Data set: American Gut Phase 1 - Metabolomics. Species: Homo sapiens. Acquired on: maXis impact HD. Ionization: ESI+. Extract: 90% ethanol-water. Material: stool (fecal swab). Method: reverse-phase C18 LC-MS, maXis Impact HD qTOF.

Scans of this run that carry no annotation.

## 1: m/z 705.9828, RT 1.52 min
246.928 [55]
342.824 [73]
393.964 [97]
397.855 [55]
480.941 [59]
602.008 [73]
622.025 [80]
644.010 [999]
645.016 [139]
705.974 [334]

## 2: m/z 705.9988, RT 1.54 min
182.234 [107]
228.914 [79]
229.025 [68]
311.987 [131]
520.983 [90]
579.962 [66]
602.036 [361]
644.012 [999]
644.962 [101]
645.010 [115]

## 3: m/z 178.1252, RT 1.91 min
74.930 [37]
91.055 [43]
117.054 [54]
119.049 [167]
135.006 [62]
140.016 [42]
141.963 [45]
142.964 [42]
149.012 [54]
178.123 [999]

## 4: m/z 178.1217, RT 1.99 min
84.960 [21]
91.056 [65]
98.986 [48]
119.049 [187]
131.001 [51]
146.963 [28]
158.963 [25]
160.076 [32]
161.106 [32]
178.124 [999]

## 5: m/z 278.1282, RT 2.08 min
168.917 [45]
203.939 [84]
233.003 [61]
234.979 [49]
236.937 [49]
251.076 [47]
259.079 [159]
259.115 [999]
263.057 [55]
278.129 [390]

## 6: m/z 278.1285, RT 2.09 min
146.072 [44]
158.977 [50]
258.825 [46]
259.036 [50]
259.061 [71]
259.115 [999]
260.120 [130]
262.109 [51]
263.819 [53]
278.127 [413]

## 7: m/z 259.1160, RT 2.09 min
86.098 [117]
134.943 [77]
157.014 [130]
161.023 [87]
218.266 [93]
218.995 [70]
223.027 [113]
235.956 [97]
237.904 [93]
259.117 [999]

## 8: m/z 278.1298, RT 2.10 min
134.927 [51]
136.075 [37]
164.903 [36]
177.010 [37]
179.924 [59]
213.011 [39]
251.089 [48]
259.115 [999]
260.115 [116]
278.130 [377]

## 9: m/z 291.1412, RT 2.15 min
95.078 [87]
133.101 [84]
139.068 [91]
139.112 [84]
153.045 [155]
196.914 [100]
243.118 [110]
267.020 [107]
289.085 [139]
291.140 [999]

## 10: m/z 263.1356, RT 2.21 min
261.131 [999]
263.135 [316]

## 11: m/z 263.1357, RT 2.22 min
261.130 [999]
263.134 [260]

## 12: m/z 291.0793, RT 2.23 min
114.949 [69]
177.042 [69]
204.007 [81]
221.071 [66]
224.957 [99]
231.078 [90]
235.087 [75]
247.090 [108]
289.088 [999]
291.080 [605]

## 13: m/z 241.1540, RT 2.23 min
89.059 [999]
90.062 [912]
133.085 [858]
134.088 [308]
151.094 [118]
152.100 [148]
177.108 [99]
178.113 [228]
222.140 [99]
241.153 [186]

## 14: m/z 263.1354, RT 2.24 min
159.085 [58]
261.130 [999]
263.138 [407]

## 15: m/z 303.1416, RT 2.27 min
84.960 [48]
95.080 [41]
184.944 [58]
197.933 [63]
217.992 [51]
220.107 [55]
234.106 [46]
241.938 [63]
265.130 [82]
303.142 [999]

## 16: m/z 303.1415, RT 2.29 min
85.029 [35]
92.058 [32]
121.064 [63]
159.068 [38]
167.013 [37]
175.009 [31]
192.081 [48]
219.950 [29]
291.951 [47]
303.138 [999]

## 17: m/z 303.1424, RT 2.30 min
124.989 [57]
140.997 [62]
159.066 [43]
183.016 [43]
198.953 [43]
237.975 [62]
239.064 [52]
263.045 [45]
285.129 [45]
303.141 [999]

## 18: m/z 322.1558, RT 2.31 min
303.142 [999]
304.145 [153]
322.156 [306]

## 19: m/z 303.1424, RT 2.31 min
113.060 [52]
120.066 [88]
146.957 [60]
175.972 [64]
219.002 [76]
253.888 [60]
264.064 [69]
265.897 [60]
281.039 [74]
303.142 [999]

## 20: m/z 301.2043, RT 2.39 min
89.059 [227]
133.086 [232]
177.112 [115]
195.121 [35]
283.175 [999]
284.179 [147]

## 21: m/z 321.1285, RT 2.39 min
319.136 [999]

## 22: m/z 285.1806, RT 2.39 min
89.060 [999]
90.064 [200]
109.102 [95]
133.085 [412]
134.089 [341]
177.108 [222]
178.116 [132]
240.147 [72]
283.173 [375]
285.183 [103]

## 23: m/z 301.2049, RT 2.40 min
89.060 [257]
133.085 [277]
177.112 [151]
195.121 [32]
283.175 [999]
284.179 [128]

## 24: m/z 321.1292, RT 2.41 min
261.129 [65]
319.137 [999]
321.132 [141]

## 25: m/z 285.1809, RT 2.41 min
89.060 [999]
90.063 [173]
133.085 [491]
134.089 [163]
177.111 [150]
178.115 [81]
195.124 [48]
239.146 [45]
283.174 [340]
285.183 [73]

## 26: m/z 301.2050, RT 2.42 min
89.059 [285]
133.086 [270]
177.112 [113]
195.123 [31]
283.175 [999]
284.178 [154]

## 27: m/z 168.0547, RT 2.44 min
84.960 [157]
113.037 [49]
125.987 [51]
126.044 [111]
139.051 [164]
146.039 [124]
148.059 [97]
151.072 [56]
159.038 [83]
168.056 [999]

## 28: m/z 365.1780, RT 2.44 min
265.105 [20]
276.105 [27]
277.096 [34]
279.021 [22]
321.123 [101]
343.223 [23]
347.167 [433]
348.170 [40]
363.165 [28]
365.180 [999]

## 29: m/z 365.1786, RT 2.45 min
181.041 [16]
260.030 [16]
278.096 [15]
308.005 [19]
321.117 [35]
347.167 [293]
348.121 [17]
348.174 [82]
363.146 [20]
365.179 [999]

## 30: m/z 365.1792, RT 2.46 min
75.046 [17]
253.036 [23]
277.092 [25]
299.024 [22]
321.128 [18]
322.888 [19]
347.166 [460]
348.171 [52]
363.158 [47]
365.177 [999]

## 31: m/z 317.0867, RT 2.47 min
87.041 [326]
151.007 [186]
155.036 [146]
245.066 [420]
249.104 [160]
261.124 [240]
277.139 [160]
298.152 [213]
306.950 [226]
317.087 [999]

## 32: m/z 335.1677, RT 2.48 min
141.956 [53]
202.884 [36]
239.153 [39]
278.899 [43]
303.143 [390]
304.157 [40]
308.079 [57]
318.137 [40]
333.118 [196]
335.169 [999]

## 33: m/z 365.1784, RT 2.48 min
200.118 [36]
234.936 [39]
283.098 [47]
319.189 [60]
339.200 [47]
340.043 [50]
344.921 [38]
347.164 [414]
363.164 [117]
365.178 [999]

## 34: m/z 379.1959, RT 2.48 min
81.031 [46]
149.070 [48]
199.091 [46]
228.210 [60]
335.104 [68]
361.144 [89]
377.105 [65]
377.146 [121]
377.186 [77]
379.194 [999]

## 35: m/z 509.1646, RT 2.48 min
149.021 [87]
151.032 [82]
233.101 [82]
283.356 [76]
351.089 [76]
365.002 [76]
370.204 [90]
393.218 [96]
492.080 [93]
509.164 [999]

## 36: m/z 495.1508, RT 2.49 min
142.935 [91]
151.033 [71]
158.102 [86]
221.099 [74]
269.042 [74]
375.201 [133]
377.132 [74]
396.090 [76]
493.133 [76]
495.148 [999]

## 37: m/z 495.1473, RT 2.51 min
155.083 [48]
253.088 [42]
269.043 [41]
272.108 [45]
305.832 [47]
332.329 [47]
349.068 [54]
375.197 [168]
493.161 [87]
495.149 [999]

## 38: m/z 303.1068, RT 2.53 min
135.081 [51]
137.957 [51]
201.021 [51]
205.105 [51]
221.017 [108]
231.087 [208]
239.032 [88]
261.013 [49]
281.061 [51]
303.106 [999]

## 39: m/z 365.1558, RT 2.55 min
305.158 [90]
363.163 [999]
365.159 [635]

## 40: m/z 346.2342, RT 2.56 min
89.059 [476]
133.085 [450]
134.089 [36]
177.112 [196]
178.116 [36]
221.139 [46]
327.202 [999]
328.205 [310]
329.207 [57]
344.229 [57]

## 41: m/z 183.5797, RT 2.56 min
84.958 [65]
126.042 [74]
139.053 [913]
145.014 [211]
147.016 [77]
148.056 [182]
161.065 [999]
162.064 [122]
163.026 [220]
174.076 [74]

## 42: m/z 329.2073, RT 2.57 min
87.045 [40]
89.059 [999]
90.063 [92]
133.086 [918]
134.090 [90]
177.112 [425]
221.140 [75]
239.150 [48]
283.174 [112]
327.201 [983]

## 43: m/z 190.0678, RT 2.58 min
97.101 [74]
113.035 [89]
117.039 [115]
126.043 [153]
132.032 [95]
139.052 [166]
161.068 [304]
167.066 [102]
168.057 [74]
190.066 [999]

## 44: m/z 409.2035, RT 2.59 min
149.130 [29]
227.928 [31]
253.129 [34]
269.113 [30]
362.001 [31]
365.150 [87]
391.198 [392]
392.196 [47]
407.195 [63]
409.204 [999]

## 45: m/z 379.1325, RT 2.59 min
177.042 [38]
207.055 [36]
223.088 [44]
233.065 [44]
251.079 [47]
277.092 [79]
291.055 [36]
319.131 [171]
377.142 [999]
379.135 [432]

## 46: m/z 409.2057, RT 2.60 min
79.057 [36]
163.027 [25]
185.107 [29]
341.079 [34]
359.899 [32]
365.143 [35]
391.195 [357]
396.217 [26]
407.192 [82]
409.204 [999]

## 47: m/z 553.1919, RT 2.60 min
315.121 [57]
343.084 [70]
360.031 [65]
387.134 [68]
437.210 [79]
473.183 [63]
521.613 [87]
524.275 [70]
538.284 [74]
553.192 [999]

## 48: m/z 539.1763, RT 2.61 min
266.115 [53]
346.885 [33]
391.197 [46]
396.234 [39]
419.223 [123]
420.216 [38]
437.242 [63]
455.084 [36]
537.200 [51]
539.172 [999]

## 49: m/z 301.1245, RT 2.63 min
133.084 [44]
185.087 [20]
219.990 [30]
253.943 [36]
257.088 [22]
266.982 [17]
276.929 [19]
285.307 [23]
297.061 [20]
301.126 [999]

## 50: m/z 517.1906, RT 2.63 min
89.064 [98]
133.091 [119]
287.999 [105]
354.982 [139]
374.981 [115]
406.212 [122]
414.961 [108]
437.233 [999]
438.235 [129]
439.255 [163]

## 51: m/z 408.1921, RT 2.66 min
112.993 [25]
240.910 [25]
275.108 [49]
277.117 [27]
281.070 [25]
305.160 [75]
320.144 [27]
344.023 [30]
363.164 [130]
408.192 [999]

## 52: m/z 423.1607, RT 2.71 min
189.047 [53]
233.073 [51]
251.077 [47]
273.035 [48]
305.157 [49]
363.173 [45]
364.174 [59]
365.147 [60]
421.169 [999]
423.158 [900]

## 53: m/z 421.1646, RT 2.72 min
163.024 [384]
189.043 [195]
192.894 [149]
207.056 [231]
332.306 [195]
354.017 [174]
363.163 [999]
364.173 [302]
368.039 [154]
419.209 [149]

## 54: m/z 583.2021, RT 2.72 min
124.022 [92]
133.085 [78]
287.148 [83]
311.150 [80]
440.169 [90]
463.247 [280]
481.257 [185]
482.255 [90]
483.257 [90]
583.203 [999]

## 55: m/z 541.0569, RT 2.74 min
156.011 [385]
157.014 [43]
271.031 [999]
272.034 [104]
273.028 [54]

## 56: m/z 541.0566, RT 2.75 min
116.028 [41]
156.012 [514]
271.032 [999]
272.033 [117]
273.030 [88]

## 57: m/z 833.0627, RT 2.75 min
293.014 [999]
294.018 [101]
295.010 [70]
311.022 [35]
563.040 [158]
564.038 [44]

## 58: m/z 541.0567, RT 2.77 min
156.012 [388]
157.011 [39]
234.096 [31]
271.031 [999]
272.034 [130]
273.028 [144]
479.243 [46]

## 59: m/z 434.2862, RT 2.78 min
89.060 [355]
133.086 [432]
177.112 [213]
221.138 [67]
265.164 [32]
327.202 [37]
415.254 [999]
416.257 [231]
417.258 [50]
432.281 [339]

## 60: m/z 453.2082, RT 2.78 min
451.215 [999]
453.210 [612]

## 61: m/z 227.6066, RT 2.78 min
126.044 [135]
139.048 [163]
145.017 [234]
161.066 [308]
163.027 [155]
181.038 [97]
183.077 [502]
189.047 [171]
205.093 [999]
207.053 [549]

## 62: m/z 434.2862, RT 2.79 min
89.060 [343]
133.086 [380]
177.112 [208]
221.138 [65]
371.228 [37]
415.254 [999]
416.257 [204]
417.260 [43]
432.280 [295]

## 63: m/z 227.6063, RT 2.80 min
126.042 [86]
139.050 [177]
145.018 [321]
152.064 [133]
161.066 [642]
163.027 [160]
183.079 [399]
189.043 [300]
205.092 [999]
207.054 [359]

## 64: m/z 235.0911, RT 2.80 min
147.038 [453]
160.046 [110]
161.062 [127]
173.001 [110]
176.094 [157]
182.056 [246]
183.080 [284]
204.073 [151]
213.078 [104]
235.092 [999]

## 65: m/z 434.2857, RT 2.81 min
89.059 [346]
133.085 [396]
177.112 [204]
221.139 [63]
327.203 [41]
371.230 [39]
415.254 [999]
416.258 [214]
417.260 [53]
432.281 [299]

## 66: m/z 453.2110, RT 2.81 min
393.211 [124]
451.215 [999]
453.213 [163]

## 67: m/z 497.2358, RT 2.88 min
495.242 [999]
497.236 [693]

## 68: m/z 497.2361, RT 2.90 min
437.236 [107]
495.241 [999]
497.239 [192]

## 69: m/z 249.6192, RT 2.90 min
89.062 [210]
145.017 [175]
161.065 [476]
163.028 [138]
183.079 [544]
189.041 [308]
205.094 [299]
207.058 [364]
227.105 [999]
233.068 [357]

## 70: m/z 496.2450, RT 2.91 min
437.233 [355]
438.237 [52]
496.245 [999]

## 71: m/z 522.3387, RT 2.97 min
89.059 [421]
133.086 [505]
177.112 [220]
221.138 [76]
265.164 [51]
503.306 [999]
504.310 [263]
505.312 [51]
520.333 [913]
522.336 [39]

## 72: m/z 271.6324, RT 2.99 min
161.066 [154]
189.042 [250]
196.083 [375]
205.092 [224]
207.055 [207]
218.103 [185]
227.107 [205]
233.069 [556]
249.118 [999]
251.078 [255]

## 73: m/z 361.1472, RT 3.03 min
89.056 [53]
168.107 [36]
203.984 [48]
255.144 [62]
260.091 [46]
315.145 [104]
319.971 [39]
322.183 [52]
358.663 [42]
361.148 [999]

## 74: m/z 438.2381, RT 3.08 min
133.087 [299]
135.020 [129]
165.068 [122]
200.097 [107]
209.100 [104]
231.109 [107]
232.140 [116]
238.115 [154]
435.215 [324]
436.224 [999]

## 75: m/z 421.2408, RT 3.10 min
133.077 [34]
209.018 [37]
231.103 [35]
299.051 [43]
319.846 [43]
327.080 [39]
331.178 [41]
375.201 [38]
419.223 [481]
421.239 [999]

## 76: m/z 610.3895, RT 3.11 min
89.059 [194]
133.086 [231]
177.112 [91]
221.139 [32]
591.359 [406]
592.363 [124]
608.385 [999]
610.391 [63]

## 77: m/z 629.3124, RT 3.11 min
583.287 [28]
627.323 [619]
629.317 [999]

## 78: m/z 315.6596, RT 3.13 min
89.058 [93]
166.089 [80]
189.042 [144]
207.051 [94]
218.098 [99]
233.072 [164]
240.115 [124]
277.094 [82]
293.143 [408]
315.659 [999]

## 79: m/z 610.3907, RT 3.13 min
89.060 [181]
133.086 [203]
177.112 [100]
591.358 [443]
592.362 [135]
593.364 [35]
608.385 [999]
610.390 [76]

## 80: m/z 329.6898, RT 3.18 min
89.059 [999]
122.063 [44]
133.085 [538]
144.078 [581]
166.089 [443]
175.093 [44]
177.113 [382]
188.103 [358]
210.116 [82]
283.174 [53]

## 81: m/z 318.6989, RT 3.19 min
80.054 [242]
89.059 [930]
102.068 [211]
124.081 [253]
133.085 [999]
146.094 [152]
155.100 [315]
177.112 [374]
199.126 [71]
221.140 [86]

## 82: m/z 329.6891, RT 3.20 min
89.059 [999]
133.085 [487]
144.077 [506]
166.091 [579]
175.092 [56]
177.112 [292]
188.104 [414]
221.136 [74]
232.131 [93]
239.147 [52]

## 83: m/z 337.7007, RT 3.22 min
89.059 [999]
133.087 [751]
144.077 [511]
166.089 [478]
188.105 [561]
189.045 [235]
232.128 [340]
315.155 [187]
315.664 [203]
329.189 [245]

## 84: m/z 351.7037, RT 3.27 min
89.060 [999]
131.070 [158]
133.085 [719]
144.078 [704]
166.090 [761]
177.112 [325]
188.102 [345]
210.117 [133]
219.125 [101]
232.128 [230]

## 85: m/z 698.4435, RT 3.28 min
89.060 [286]
133.085 [329]
177.113 [124]
679.411 [274]
680.421 [94]
696.439 [999]
698.444 [137]

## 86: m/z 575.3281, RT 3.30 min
89.058 [287]
133.085 [999]
161.079 [170]
175.103 [139]
177.112 [500]
205.108 [247]
221.139 [207]
265.165 [142]
547.335 [214]
575.329 [511]

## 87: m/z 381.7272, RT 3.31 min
89.060 [999]
133.085 [770]
144.077 [442]
166.089 [608]
177.113 [291]
188.104 [571]
210.117 [325]
232.129 [242]
362.223 [200]
373.216 [565]

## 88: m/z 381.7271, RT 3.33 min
89.060 [999]
133.085 [562]
144.077 [300]
166.090 [623]
177.113 [316]
188.103 [487]
210.116 [286]
232.128 [230]
254.144 [161]
373.213 [424]

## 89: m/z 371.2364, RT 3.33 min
89.060 [999]
102.068 [151]
124.081 [191]
133.086 [814]
144.078 [180]
155.098 [126]
166.091 [146]
177.112 [374]
210.117 [144]
221.138 [216]

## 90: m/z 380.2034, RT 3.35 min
89.059 [999]
103.037 [368]
133.085 [592]
144.077 [383]
166.090 [280]
188.106 [173]
210.113 [149]
221.139 [173]
232.130 [230]
370.734 [118]

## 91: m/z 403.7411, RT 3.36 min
89.059 [999]
133.086 [694]
144.077 [429]
166.090 [521]
177.113 [387]
188.104 [393]
210.117 [321]
232.131 [292]
395.228 [623]
395.730 [245]

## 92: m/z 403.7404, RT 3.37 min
89.059 [999]
133.085 [961]
144.077 [345]
166.089 [529]
177.112 [409]
188.105 [579]
210.117 [453]
232.131 [308]
384.237 [234]
395.227 [710]

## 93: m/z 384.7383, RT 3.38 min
80.054 [215]
89.059 [985]
102.068 [213]
124.081 [199]
133.086 [999]
146.095 [161]
155.100 [274]
177.113 [563]
199.125 [128]
221.139 [170]

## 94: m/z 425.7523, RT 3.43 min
89.059 [999]
133.087 [938]
144.077 [355]
166.091 [225]
177.112 [426]
188.104 [319]
210.118 [240]
221.140 [177]
232.132 [191]
417.241 [512]

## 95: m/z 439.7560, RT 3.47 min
89.059 [999]
133.085 [583]
144.077 [352]
155.100 [83]
166.091 [417]
177.113 [314]
188.104 [280]
210.116 [187]
221.137 [115]
232.130 [86]

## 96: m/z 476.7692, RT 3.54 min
89.059 [914]
124.081 [167]
131.070 [171]
133.087 [999]
177.113 [390]
210.117 [243]
221.139 [165]
261.134 [227]
468.259 [274]
476.772 [142]

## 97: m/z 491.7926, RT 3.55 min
89.060 [882]
133.086 [999]
144.077 [446]
166.088 [452]
177.113 [681]
188.103 [563]
210.119 [434]
221.139 [405]
483.282 [739]
483.781 [381]

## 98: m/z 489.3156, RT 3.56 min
89.059 [993]
133.085 [999]
144.074 [294]
166.091 [480]
177.113 [661]
221.137 [595]
232.129 [361]
472.292 [348]
483.279 [443]
483.785 [311]

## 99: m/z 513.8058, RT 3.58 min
89.059 [999]
133.086 [919]
166.090 [366]
177.113 [452]
188.103 [463]
210.117 [329]
232.129 [347]
254.142 [370]
505.295 [729]
505.796 [433]

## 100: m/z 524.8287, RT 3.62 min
89.059 [999]
133.086 [948]
144.077 [171]
166.090 [317]
177.112 [659]
188.104 [279]
210.115 [191]
221.138 [335]
243.151 [222]
523.271 [415]

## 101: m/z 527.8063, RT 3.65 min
87.045 [116]
89.059 [999]
133.085 [885]
144.077 [211]
166.091 [223]
177.113 [483]
188.105 [277]
221.139 [357]
232.130 [118]
243.152 [127]

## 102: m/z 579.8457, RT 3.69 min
89.059 [999]
133.085 [806]
177.112 [619]
188.105 [231]
568.856 [302]
569.359 [291]
571.334 [945]
571.839 [458]
577.372 [300]
579.844 [863]

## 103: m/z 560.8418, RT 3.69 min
89.059 [717]
124.081 [143]
133.086 [999]
155.100 [244]
175.096 [94]
177.113 [907]
199.127 [223]
221.140 [322]
243.151 [114]
265.166 [105]

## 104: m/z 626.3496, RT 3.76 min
89.060 [137]
133.086 [178]
177.112 [132]
615.359 [217]
615.861 [187]
623.032 [999]
623.871 [396]
624.033 [282]
624.374 [362]
626.351 [971]

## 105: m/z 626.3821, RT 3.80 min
89.059 [314]
133.085 [448]
155.098 [77]
177.112 [293]
199.127 [143]
221.139 [139]
243.152 [123]
623.032 [999]
623.874 [73]
624.035 [330]

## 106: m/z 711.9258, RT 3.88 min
89.060 [447]
133.085 [999]
177.113 [572]
221.140 [245]
700.937 [293]
701.429 [330]
703.415 [237]
709.453 [461]
709.956 [507]
711.922 [990]

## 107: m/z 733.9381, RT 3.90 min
89.059 [509]
133.085 [451]
177.110 [165]
722.943 [188]
723.450 [128]
725.424 [119]
725.926 [226]
731.458 [420]
731.959 [302]
733.938 [999]

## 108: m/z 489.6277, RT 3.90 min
89.059 [674]
102.067 [256]
124.081 [289]
133.086 [999]
144.072 [303]
166.092 [265]
177.113 [814]
188.103 [342]
199.125 [215]
221.138 [256]

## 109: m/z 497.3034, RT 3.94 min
80.054 [184]
89.060 [651]
124.082 [250]
133.086 [788]
146.093 [337]
155.100 [134]
177.113 [275]
215.128 [999]
221.140 [246]
479.285 [183]

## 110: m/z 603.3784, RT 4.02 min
89.060 [78]
133.085 [104]
215.128 [999]
216.131 [97]
259.154 [158]
303.178 [150]
567.341 [132]
585.349 [140]
586.345 [87]
603.377 [201]

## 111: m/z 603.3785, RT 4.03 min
89.059 [94]
133.087 [107]
215.128 [999]
216.132 [84]
259.154 [120]
303.177 [142]
567.341 [184]
585.348 [245]
586.348 [75]
603.377 [179]

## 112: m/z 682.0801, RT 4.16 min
80.055 [197]
89.059 [512]
133.085 [999]
144.078 [191]
168.108 [180]
177.114 [698]
199.125 [352]
221.140 [343]
243.153 [169]
265.157 [200]

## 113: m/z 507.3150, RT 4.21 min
89.058 [112]
131.073 [102]
133.085 [157]
199.133 [999]
200.135 [77]
230.790 [80]
245.136 [96]
275.169 [87]
327.075 [75]
505.280 [102]

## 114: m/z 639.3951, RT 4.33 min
89.060 [170]
133.084 [184]
177.115 [149]
199.132 [999]
243.155 [151]
331.213 [128]
635.362 [108]
636.325 [138]
636.369 [361]
637.355 [157]

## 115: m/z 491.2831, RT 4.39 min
107.086 [11]
109.064 [10]
235.132 [15]
273.220 [19]
357.196 [18]
383.289 [23]
384.306 [12]
430.335 [50]
431.337 [12]
491.281 [999]

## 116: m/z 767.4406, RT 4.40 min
131.070 [50]
183.118 [87]
199.135 [272]
309.215 [52]
488.916 [59]
671.286 [137]
759.882 [61]
763.413 [65]
763.486 [112]
767.441 [999]

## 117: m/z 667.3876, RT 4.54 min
89.060 [39]
102.068 [42]
133.086 [66]
143.107 [44]
221.146 [32]
295.088 [32]
549.200 [41]
589.417 [31]
665.301 [30]
667.392 [999]

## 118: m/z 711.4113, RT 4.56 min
84.053 [30]
133.087 [42]
143.106 [51]
385.094 [26]
476.202 [28]
706.449 [31]
709.398 [37]
709.435 [47]
709.477 [29]
711.418 [999]
